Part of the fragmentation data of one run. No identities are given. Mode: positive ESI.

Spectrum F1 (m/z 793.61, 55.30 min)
m_z: [173.1322, 175.1328, 175.1470, 184.0733, 215.1795, 227.1788, 233.1746, 241.1944, 269.2254, 327.0771, 383.1393, 395.3667, 396.3704, 413.3765, 439.2023, 440.2044, 495.2655, 496.2696, 497.2719, 551.3286, 552.3309, 607.3859, 663.4525, 685.4346, 686.4396, 687.4390, 718.3853, 735.3858]
rel_int: [11, 13, 4, 98, 7, 14, 5, 3, 3, 11, 8, 33, 16, 5, 30, 6, 100, 34, 6, 41, 12, 12, 7, 22, 11, 6, 5, 9]

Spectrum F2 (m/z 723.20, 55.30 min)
m_z: [383.1404, 439.2028, 440.2059, 495.2655, 496.2682, 497.2714, 551.3281, 552.3311, 553.3341, 607.3906, 608.3940]
rel_int: [3, 22, 6, 100, 34, 5, 40, 17, 2, 7, 3]

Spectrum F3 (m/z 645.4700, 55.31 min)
m_z: [135.1166, 149.0235, 157.1223, 159.1377, 173.1323, 174.1359, 175.1328, 176.1363, 227.2002, 228.2043, 229.2065, 233.1747, 255.2315, 259.2412, 291.2157, 309.2260, 309.2784, 310.2823, 311.2847, 357.2419, 385.2311, 441.2917, 495.2625, 514.3521, 535.3381, 591.3969, 621.4174, 643.4752]
rel_int: [13, 8, 38, 6, 41, 7, 96, 8, 34, 21, 6, 39, 7, 11, 10, 6, 16, 24, 13, 7, 19, 59, 15, 9, 26, 100, 7, 8]

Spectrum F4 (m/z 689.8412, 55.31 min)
m_z: [147.1169, 149.0236, 157.1223, 168.0784, 175.1329, 184.0734, 227.2002, 233.1746, 278.2834, 282.2786, 290.2476, 290.2841, 291.2150, 292.2997, 313.2728, 439.2030, 495.2656, 549.4878, 550.4916, 551.3287, 551.5031, 591.3575, 607.3904, 647.4224, 648.2880, 648.4276, 664.3191, 687.4419]
rel_int: [4, 5, 11, 12, 29, 8, 8, 14, 6, 4, 4, 5, 4, 6, 3, 19, 100, 14, 7, 49, 66, 5, 11, 23, 4, 8, 6, 25]

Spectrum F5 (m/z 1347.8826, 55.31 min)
m_z: [439.2027, 440.2063, 441.2094, 446.3835, 447.3869, 495.2657, 496.2688, 497.2718, 498.2747, 551.3281, 552.3314, 553.3345, 554.3376, 684.6137, 685.4349, 685.6216, 686.4379, 687.4410]
rel_int: [5, 7, 4, 22, 8, 11, 20, 14, 5, 3, 5, 4, 2, 5, 100, 3, 54, 13]

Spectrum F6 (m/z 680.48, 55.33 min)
m_z: [57.0707, 59.0500, 327.0769, 383.1402, 384.1442, 439.2031, 440.2067, 441.2097, 495.2656, 496.2690, 497.2736, 551.3281, 552.3347]
rel_int: [6, 3, 3, 14, 3, 59, 19, 3, 100, 38, 6, 11, 4]

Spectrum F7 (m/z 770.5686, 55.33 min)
m_z: [57.0344, 59.0500, 60.0816, 86.0971, 87.0447, 106.0867, 115.0757, 117.0914, 125.0001, 184.0735, 185.0771, 495.2653]
rel_int: [5, 27, 2, 13, 4, 3, 3, 4, 5, 100, 4, 3]

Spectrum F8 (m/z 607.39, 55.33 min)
m_z: [133.0861, 147.1160, 157.1224, 171.1388, 175.1330, 176.1365, 227.2007, 233.1747, 327.0778, 352.6784, 383.1409, 384.1435, 439.2032, 440.2065, 441.2101, 495.2661, 496.2694, 497.2709, 551.3297]
rel_int: [7, 3, 13, 3, 32, 3, 5, 11, 8, 3, 21, 6, 74, 22, 3, 100, 37, 7, 5]

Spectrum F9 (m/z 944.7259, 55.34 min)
m_z: [87.0446, 89.0602, 113.0601, 149.0233, 327.0766, 383.1406, 384.1436, 439.2029, 440.2060, 495.2655, 496.2687, 497.2726, 551.3283, 552.3320]
rel_int: [2, 4, 3, 2, 2, 14, 4, 55, 15, 100, 31, 4, 11, 4]

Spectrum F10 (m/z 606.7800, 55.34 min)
m_z: [133.0861, 157.1227, 175.1330, 233.1741, 327.0780, 352.6782, 383.1403, 384.1432, 439.2031, 440.2065, 495.2659, 496.2691, 551.3298]
rel_int: [5, 12, 30, 11, 6, 4, 25, 5, 72, 19, 100, 36, 6]

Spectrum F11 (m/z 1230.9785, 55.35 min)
m_z: [93.0705, 95.0861, 109.1016, 121.1015, 135.1171, 184.0734, 252.2686, 253.2719, 264.2686, 265.2719, 266.2841, 267.2875, 278.2841, 279.2876, 282.2790, 296.2947, 383.1407, 439.2033, 440.2065, 495.2658, 496.2695, 551.3290, 647.4225]
rel_int: [2, 5, 3, 3, 2, 2, 25, 4, 100, 17, 20, 3, 78, 15, 10, 8, 2, 9, 2, 19, 6, 4, 4]

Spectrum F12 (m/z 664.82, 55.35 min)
m_z: [327.0773, 383.1405, 384.1437, 439.2030, 440.2062, 441.2085, 495.2658, 496.2689, 497.2721, 551.3284, 552.3321]
rel_int: [6, 11, 3, 42, 15, 3, 100, 40, 8, 15, 7]

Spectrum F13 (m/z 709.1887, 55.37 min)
m_z: [147.1168, 157.1224, 175.1329, 184.0734, 223.0635, 225.0428, 227.2003, 233.1744, 236.1491, 439.2030, 440.2061, 442.3524, 460.3629, 468.3680, 486.3788, 495.2656, 496.2689, 497.2724, 551.3286, 552.3319, 607.3912, 608.3940, 647.4219, 664.3170, 689.9138, 690.4144, 690.9147, 704.3485]
rel_int: [14, 15, 32, 23, 14, 10, 14, 16, 20, 22, 12, 11, 25, 12, 31, 100, 69, 15, 49, 35, 12, 11, 37, 9, 12, 21, 14, 12]

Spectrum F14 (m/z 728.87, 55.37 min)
m_z: [157.1223, 168.0784, 175.1330, 184.0733, 223.0635, 225.0425, 233.1745, 311.2578, 313.2733, 359.0282, 439.2029, 440.2057, 474.3788, 495.2658, 496.2690, 497.2722, 498.2750, 551.3294, 553.3351, 554.3374, 647.4216, 648.4253, 664.3187, 685.4352, 689.9144, 690.4152, 690.9169, 726.6212]
rel_int: [25, 25, 70, 49, 86, 44, 33, 67, 96, 53, 40, 24, 26, 100, 65, 81, 57, 33, 29, 29, 79, 36, 23, 27, 56, 68, 45, 25]

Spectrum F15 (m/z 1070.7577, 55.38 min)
m_z: [383.1403, 439.2029, 440.2062, 495.2656, 496.2689, 497.2718, 551.3283, 552.3317, 607.3911]
rel_int: [7, 35, 10, 100, 33, 4, 22, 9, 3]

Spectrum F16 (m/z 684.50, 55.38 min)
m_z: [327.0782, 383.1403, 384.1434, 385.1483, 439.2034, 440.2065, 441.2097, 442.2124, 446.3837, 447.3875, 495.2660, 496.2690, 497.2719, 498.2747, 499.2774, 551.3257, 552.3317, 553.3346, 554.3390, 607.3916, 608.3906, 609.3964, 610.4006, 663.4534]
rel_int: [4, 4, 4, 3, 7, 20, 19, 4, 11, 3, 22, 78, 100, 20, 3, 6, 30, 50, 11, 2, 4, 13, 3, 2]

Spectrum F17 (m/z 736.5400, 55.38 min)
m_z: [175.1331, 184.0733, 185.0769, 327.0770, 383.1411, 439.2028, 440.2079, 495.2657, 496.2689, 497.2704, 551.3287, 552.3321, 607.3906, 608.3930, 647.4203, 663.4535]
rel_int: [3, 100, 8, 4, 4, 16, 4, 62, 22, 3, 27, 11, 7, 3, 2, 4]

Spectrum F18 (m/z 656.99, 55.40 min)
m_z: [157.1223, 158.1258, 159.1379, 173.1175, 175.1329, 176.1363, 227.2004, 228.2038, 233.1746, 234.1782, 251.1850, 278.2846, 291.2160, 292.2988, 309.2242, 309.2785, 310.2814, 327.0775, 367.2682, 447.2945, 495.2662, 551.3305, 563.3760, 621.4192]
rel_int: [20, 2, 4, 3, 48, 4, 100, 11, 21, 2, 3, 3, 5, 4, 2, 35, 2, 2, 4, 2, 5, 2, 2, 2]

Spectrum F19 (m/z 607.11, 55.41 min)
m_z: [133.0859, 157.1223, 175.1329, 227.2008, 233.1746, 309.2789, 327.0768, 383.1401, 384.1447, 439.2030, 440.2059, 441.2069, 495.2657, 496.2689, 497.2697, 551.3277, 552.3307]
rel_int: [3, 9, 18, 3, 7, 2, 7, 25, 6, 72, 23, 4, 100, 36, 4, 6, 3]

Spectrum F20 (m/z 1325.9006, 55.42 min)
m_z: [327.0778, 383.1402, 384.1431, 439.2029, 440.2060, 495.2654, 496.2688, 497.2710, 551.3287, 552.3314]
rel_int: [5, 18, 3, 58, 15, 100, 31, 4, 12, 5]

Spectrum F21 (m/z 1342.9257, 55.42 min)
m_z: [383.1402, 439.2030, 440.2065, 495.2657, 496.2689, 497.2715, 551.3285, 552.3318, 607.3911]
rel_int: [7, 34, 8, 100, 30, 2, 29, 10, 5]

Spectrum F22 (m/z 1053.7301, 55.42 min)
m_z: [147.1168, 149.0234, 150.0267, 167.0339, 383.1402, 439.2030, 440.2063, 495.2655, 496.2690, 551.3283, 647.4228]
rel_int: [3, 100, 8, 7, 6, 19, 5, 31, 11, 3, 3]

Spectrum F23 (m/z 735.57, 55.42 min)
m_z: [175.1330, 184.0733, 185.0767, 327.0776, 383.1411, 439.2031, 440.2070, 495.2655, 496.2690, 551.3284, 552.3313, 607.3900, 663.4542]
rel_int: [3, 100, 7, 3, 3, 11, 2, 45, 12, 19, 6, 5, 3]

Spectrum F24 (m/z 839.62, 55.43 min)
m_z: [175.1329, 227.2004, 228.2038, 233.1744, 255.2317, 256.2350, 283.2629, 284.2663, 311.2942, 312.2976, 327.0776, 383.1408, 439.2029, 495.2657, 496.2688, 530.2245, 551.3287, 552.3319, 607.3914, 663.4541, 685.4346, 687.4417, 718.3828, 719.3854, 763.3795, 764.3829, 778.3971, 779.3926]
rel_int: [41, 64, 20, 18, 37, 19, 38, 18, 45, 29, 14, 12, 34, 100, 34, 14, 47, 18, 20, 10, 15, 14, 22, 19, 21, 13, 11, 10]

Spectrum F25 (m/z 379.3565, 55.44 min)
m_z: [55.0551, 57.0707, 67.0550, 69.0706, 71.0863, 81.0705, 83.0861, 85.1018, 91.0548, 93.0705, 95.0861, 97.1017, 105.0702, 107.0859, 109.1015, 111.1172, 119.0858, 121.1015, 123.1170, 133.1013, 135.1169, 137.0963, 147.1170, 149.1326, 151.1120, 161.1326, 175.1483, 343.3352]
rel_int: [23, 65, 36, 90, 48, 75, 95, 34, 20, 29, 76, 100, 19, 26, 52, 43, 37, 40, 23, 48, 33, 13, 38, 17, 15, 31, 22, 18]

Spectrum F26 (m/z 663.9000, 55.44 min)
m_z: [327.0777, 383.1401, 384.1431, 439.2028, 440.2063, 495.2655, 496.2687, 497.2714, 551.3286, 552.3317]
rel_int: [6, 12, 3, 46, 14, 100, 41, 7, 16, 7]

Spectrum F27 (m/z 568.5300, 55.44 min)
m_z: [121.1014, 123.1170, 133.0858, 135.1169, 157.1221, 175.1328, 227.2004, 228.2040, 233.1740, 252.2683, 253.2715, 264.2682, 265.2718, 266.2839, 267.2875, 278.2839, 279.2874, 282.2787, 283.2841, 296.2944, 297.2970, 311.2578, 312.2610, 313.2734, 314.2772]
rel_int: [3, 3, 3, 3, 7, 15, 67, 8, 5, 28, 5, 100, 21, 25, 5, 90, 20, 12, 2, 10, 2, 8, 2, 14, 3]

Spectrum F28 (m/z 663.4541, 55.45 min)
m_z: [57.0708, 327.0769, 328.0816, 383.1404, 384.1436, 439.2030, 440.2062, 441.2091, 495.2654, 496.2689, 497.2737, 551.3292]
rel_int: [12, 15, 2, 46, 13, 100, 32, 3, 88, 31, 4, 3]

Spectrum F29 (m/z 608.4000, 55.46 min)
m_z: [133.0861, 157.1223, 175.1330, 176.1358, 233.1737, 239.0942, 285.0096, 299.0610, 327.0780, 355.0689, 383.1406, 384.1434, 418.9948, 439.2032, 440.2069, 441.2083, 495.2656, 496.2688, 497.2729, 551.3289, 552.3312]
rel_int: [3, 7, 17, 2, 5, 4, 11, 7, 9, 12, 26, 9, 3, 82, 26, 5, 100, 43, 9, 6, 2]

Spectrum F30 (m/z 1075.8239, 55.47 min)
m_z: [285.0092, 299.0612, 327.0779, 383.1405, 384.1432, 439.2029, 440.2063, 441.2085, 495.2656, 496.2689, 497.2722, 551.3286, 552.3315, 685.4354, 686.4379]
rel_int: [2, 2, 3, 16, 4, 55, 18, 3, 100, 37, 9, 14, 6, 9, 4]

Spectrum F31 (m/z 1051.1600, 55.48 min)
m_z: [439.2026, 495.2654, 496.2684, 535.2965, 551.3281, 552.3311, 591.3594, 607.3906, 608.3942, 647.4219, 648.4250, 662.3123, 662.3899, 662.8829, 663.3182, 664.3177, 682.4271, 682.9281, 689.9158, 690.4144, 690.9143, 691.4148, 691.9161, 699.4175, 699.9187, 704.3487, 719.3850, 720.3815]
rel_int: [16, 79, 18, 4, 50, 15, 8, 17, 7, 42, 15, 7, 5, 9, 4, 6, 7, 7, 48, 100, 78, 34, 10, 9, 7, 4, 7, 13]

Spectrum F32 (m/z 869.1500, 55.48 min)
m_z: [133.0861, 147.1167, 157.1223, 175.1329, 206.1386, 227.2002, 233.1743, 327.0776, 383.1405, 439.2031, 440.2061, 495.2657, 496.2690, 497.2713, 551.3286, 552.3314, 607.3916, 608.3952, 647.4216, 664.3167, 682.4257, 685.4332, 690.4169, 718.3828, 719.3718, 735.3831, 736.3840, 763.3772]
rel_int: [3, 2, 6, 14, 3, 3, 5, 4, 8, 28, 8, 100, 30, 4, 40, 13, 9, 3, 5, 2, 4, 4, 3, 2, 3, 5, 3, 3]

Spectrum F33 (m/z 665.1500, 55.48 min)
m_z: [327.0775, 383.1405, 384.1434, 439.2027, 440.2061, 441.2090, 495.2655, 496.2686, 497.2714, 551.3281, 552.3314]
rel_int: [8, 12, 4, 46, 17, 3, 100, 43, 9, 15, 8]

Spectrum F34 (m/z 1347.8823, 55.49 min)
m_z: [383.1401, 384.1440, 439.2028, 440.2062, 441.2092, 442.2123, 446.3835, 495.2657, 496.2688, 497.2718, 498.2748, 551.3283, 552.3317, 553.3344, 554.3378, 682.9290, 683.4312, 685.4348, 686.4378, 687.4410]
rel_int: [2, 3, 8, 11, 7, 2, 3, 17, 28, 22, 7, 4, 7, 6, 3, 2, 2, 100, 54, 13]

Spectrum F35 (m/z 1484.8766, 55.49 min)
m_z: [184.0734, 279.9426, 284.9968, 336.0050, 376.1847, 383.1403, 418.0981, 439.2031, 474.1618, 475.1662, 479.2248, 491.1646, 495.2651, 496.2690, 530.2265, 551.3278, 606.2562, 661.3146, 662.3179, 663.3195, 664.3116, 718.3802, 719.3585, 720.3604, 721.3615, 763.3780, 764.3812, 765.3838]
rel_int: [16, 4, 4, 4, 7, 4, 4, 7, 20, 6, 5, 4, 15, 5, 5, 5, 6, 4, 55, 27, 7, 4, 31, 17, 4, 100, 56, 13]

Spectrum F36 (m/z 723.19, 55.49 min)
m_z: [383.1401, 439.2029, 440.2062, 495.2658, 496.2684, 497.2715, 551.3284, 552.3314, 553.3343, 607.3910, 608.3941]
rel_int: [4, 23, 6, 100, 33, 4, 37, 15, 2, 6, 3]

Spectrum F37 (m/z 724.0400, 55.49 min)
m_z: [383.1401, 439.2028, 440.2061, 495.2657, 496.2684, 497.2714, 551.3284, 552.3312, 553.3345, 607.3909, 608.3940]
rel_int: [4, 25, 8, 100, 38, 7, 37, 16, 3, 6, 3]

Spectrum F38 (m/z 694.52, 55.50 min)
m_z: [157.1223, 175.1328, 184.0734, 185.0771, 227.2006, 233.1742, 307.1092, 327.0778, 363.1718, 383.1394, 439.2033, 440.2074, 455.1979, 495.2657, 496.2687, 497.2719, 511.2607, 551.3287, 551.5030, 552.3313, 552.5049, 553.3373, 567.3231, 607.3921, 608.3927, 647.4229, 648.4263, 663.4537]
rel_int: [9, 26, 44, 3, 4, 12, 4, 8, 7, 8, 28, 8, 12, 100, 42, 10, 22, 43, 14, 25, 7, 4, 8, 11, 5, 12, 8, 6]

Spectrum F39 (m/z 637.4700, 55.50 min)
m_z: [133.0859, 157.1223, 159.1382, 171.1380, 175.1329, 176.1364, 227.2004, 233.1745, 239.1484, 251.1851, 291.2159, 307.1094, 309.2257, 327.0783, 363.1721, 367.2685, 389.2516, 413.1133, 415.1287, 447.2923, 469.1770, 471.1922, 495.2667, 505.3338, 525.2411, 527.2559, 563.3752, 621.4177]
rel_int: [18, 46, 9, 6, 100, 10, 13, 44, 7, 8, 11, 8, 10, 10, 9, 9, 8, 6, 7, 9, 9, 22, 7, 7, 9, 21, 7, 7]

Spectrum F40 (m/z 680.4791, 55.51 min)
m_z: [57.0707, 383.1406, 384.1476, 439.2032, 440.2059, 495.2655, 496.2688, 497.2721, 551.3288, 552.3316]
rel_int: [7, 14, 3, 58, 16, 100, 35, 5, 8, 5]

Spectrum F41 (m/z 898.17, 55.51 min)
m_z: [147.1169, 157.1222, 175.1328, 233.1746, 327.0777, 383.1404, 439.2030, 440.2063, 474.1617, 495.2655, 496.2689, 497.2723, 530.2234, 551.3284, 552.3316, 591.3595, 607.3908, 608.3961, 647.4217, 648.4267, 662.3169, 664.3162, 685.4357, 690.4150, 704.3506, 720.3823, 777.3945, 778.3957]
rel_int: [5, 6, 12, 4, 3, 6, 24, 8, 4, 100, 34, 6, 5, 47, 18, 3, 11, 5, 17, 8, 3, 4, 5, 5, 3, 4, 7, 5]

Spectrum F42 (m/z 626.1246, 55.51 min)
m_z: [133.0860, 147.1017, 147.1169, 149.0232, 157.1222, 175.1328, 176.1362, 227.2003, 233.1743, 255.2321, 283.2625, 299.0613, 343.0732, 355.0695, 399.1353, 400.1390, 439.2031, 455.1980, 456.2011, 457.2090, 457.2848, 495.2625, 511.2597, 512.2644, 513.2676, 513.3475, 514.3502, 569.4122]
rel_int: [3, 2, 2, 3, 12, 28, 3, 100, 9, 3, 4, 2, 4, 3, 10, 8, 2, 21, 18, 4, 5, 4, 10, 13, 2, 19, 6, 3]

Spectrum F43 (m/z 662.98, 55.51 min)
m_z: [327.0776, 383.1401, 439.2028, 440.2061, 495.2655, 496.2688, 551.3284, 552.3312]
rel_int: [5, 11, 43, 11, 100, 33, 16, 7]

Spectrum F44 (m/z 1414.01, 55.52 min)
m_z: [125.0000, 184.0734, 185.0769, 327.0772, 383.1406, 439.2031, 440.2059, 495.2654, 496.2688, 497.3048, 551.3286, 552.3323, 607.2342, 607.3916, 647.4219, 663.2900, 663.4510, 664.3001, 677.3038, 719.3521, 720.3577, 751.5361, 752.3765]
rel_int: [8, 100, 9, 3, 5, 18, 5, 57, 14, 3, 20, 6, 3, 5, 4, 6, 2, 2, 4, 15, 4, 3, 2]

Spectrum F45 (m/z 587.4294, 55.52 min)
m_z: [133.0861, 135.1169, 147.1167, 157.1223, 158.1259, 159.1381, 173.1169, 175.1329, 176.1361, 199.1693, 203.0916, 227.2003, 228.2039, 229.2068, 233.1740, 255.2307, 285.2423, 291.2161, 309.2275, 327.0768, 352.6767, 383.1406, 427.2884, 439.2019, 447.2932, 495.2662, 496.2686, 551.3315]
rel_int: [11, 2, 4, 41, 3, 7, 3, 78, 4, 10, 2, 100, 82, 10, 27, 3, 3, 4, 3, 8, 3, 3, 2, 3, 4, 12, 3, 4]

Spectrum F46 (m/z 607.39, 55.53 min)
m_z: [133.0862, 157.1224, 175.1329, 233.1743, 327.0773, 383.1404, 384.1432, 439.2028, 440.2060, 441.2090, 495.2657, 496.2686, 497.2712, 551.3312]
rel_int: [2, 5, 10, 3, 8, 26, 6, 72, 22, 3, 100, 35, 5, 6]

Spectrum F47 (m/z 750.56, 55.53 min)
m_z: [175.1329, 175.1484, 184.0733, 185.0768, 327.0779, 383.1411, 439.2030, 440.2054, 495.2652, 496.2686, 551.3286, 552.3325, 591.3602, 607.3901, 608.3937, 647.4224, 648.4266, 662.8801, 663.4567, 664.3174, 689.9137, 690.4141, 690.9160, 691.4164, 720.3815]
rel_int: [2, 3, 100, 10, 4, 3, 11, 3, 38, 12, 17, 6, 2, 5, 3, 12, 5, 2, 4, 2, 9, 17, 12, 6, 3]

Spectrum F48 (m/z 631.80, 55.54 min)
m_z: [133.0860, 147.1168, 149.0232, 157.1223, 158.1258, 159.1377, 173.1172, 175.1329, 176.1364, 199.1691, 227.2004, 228.2039, 229.2074, 233.1745, 234.1782, 251.1856, 255.2325, 283.2629, 284.2664, 291.2145, 309.2260, 367.2687, 447.2922, 465.3333, 495.2627, 505.3347, 563.3807, 621.4130]
rel_int: [10, 6, 8, 44, 4, 8, 6, 100, 11, 5, 98, 50, 7, 44, 6, 6, 7, 39, 6, 8, 6, 6, 4, 4, 7, 4, 4, 5]

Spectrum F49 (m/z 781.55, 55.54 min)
m_z: [175.1329, 184.0733, 227.2000, 233.1741, 327.0775, 383.1397, 439.2022, 440.2055, 495.2655, 496.2685, 497.2723, 551.3285, 552.3315, 553.3369, 607.3917, 608.3917, 663.4534, 664.4575]
rel_int: [7, 12, 2, 2, 8, 7, 27, 8, 100, 36, 7, 47, 20, 4, 13, 6, 11, 4]

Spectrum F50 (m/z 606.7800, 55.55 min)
m_z: [133.0861, 157.1223, 175.1328, 233.1743, 327.0780, 383.1402, 384.1433, 439.2029, 440.2063, 495.2658, 496.2688, 551.3282, 552.3302]
rel_int: [3, 6, 12, 6, 5, 22, 5, 75, 22, 100, 33, 5, 2]

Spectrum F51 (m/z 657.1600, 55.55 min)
m_z: [157.1224, 158.1255, 159.1376, 173.1174, 175.1329, 176.1363, 227.2004, 228.2039, 233.1746, 234.1780, 255.2322, 278.2834, 291.2166, 292.2996, 307.1093, 309.2785, 327.0778, 363.1714, 383.1390, 389.2494, 439.2016, 495.2647, 496.2704, 505.3330, 551.3279, 563.3756, 607.3895, 621.4142]
rel_int: [22, 2, 4, 2, 48, 6, 100, 17, 19, 3, 3, 4, 5, 4, 3, 9, 4, 3, 3, 2, 4, 6, 2, 2, 4, 3, 3, 3]

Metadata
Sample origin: Theonella swinhoei
Acquired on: Q Exactive
Preparation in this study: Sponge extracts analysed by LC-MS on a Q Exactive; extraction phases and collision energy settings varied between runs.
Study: Theonella swinhoei (white chemotype)
